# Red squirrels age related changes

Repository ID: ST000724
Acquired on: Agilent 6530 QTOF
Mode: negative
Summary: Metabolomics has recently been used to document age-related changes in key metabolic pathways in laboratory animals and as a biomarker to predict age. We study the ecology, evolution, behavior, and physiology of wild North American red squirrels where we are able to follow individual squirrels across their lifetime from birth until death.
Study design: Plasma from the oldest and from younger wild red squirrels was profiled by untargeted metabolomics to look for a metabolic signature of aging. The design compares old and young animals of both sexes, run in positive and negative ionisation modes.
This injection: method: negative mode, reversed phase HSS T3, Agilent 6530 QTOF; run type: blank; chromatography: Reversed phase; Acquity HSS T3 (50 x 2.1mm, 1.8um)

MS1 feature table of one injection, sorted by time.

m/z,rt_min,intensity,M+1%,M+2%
473.399,24.67,3.4e3,34,-
798.606,24.67,8.1e3,61,-
814.509,24.67,6.0e3,-,-
598.497,24.67,5.5e3,41,40
663.411,24.67,4.6e3,42,49
102.934,24.67,3.2e3,-,-
894.449,24.67,3.0e3,-,-
661.401,24.67,3.0e3,45,-
557.452,24.67,2.6e3,38,-
132.939,24.67,2.6e3,-,-
431.193,24.67,2.1e3,-,-
221.946,24.67,2.1e3,-,-
607.458,24.67,1.9e3,-,-
659.389,24.67,1.9e3,-,-
914.524,24.67,1.9e3,62,-
391.288,24.67,1.8e3,-,-
541.305,24.67,1.7e3,-,-
981.741,24.67,1.6e3,-,-
519.396,24.67,1.5e3,-,-
782.539,24.67,1.3e3,-,-
783.550,24.67,1.3e3,-,-
146.925,24.68,5.8e3,-,-
738.511,24.68,5.4e3,48,-
192.928,24.68,5.3e3,-,-
808.520,24.68,5.3e3,48,-
393.374,24.68,5.2e3,30,-
657.473,24.68,4.1e3,-,-
714.512,24.68,3.7e3,-,-
461.361,24.68,3.3e3,25,-
889.703,24.68,3.3e3,47,-
148.931,24.68,2.5e3,-,-
561.487,24.68,2.5e3,41,-
939.728,24.68,2.5e3,79,-
194.924,24.68,2.4e3,-,-
931.721,24.68,2.4e3,60,-
190.927,24.68,2.3e3,-,-
495.319,24.68,2.0e3,39,-
567.291,24.68,2.0e3,-,-
715.528,24.68,1.9e3,-,-
710.515,24.68,1.9e3,51,-
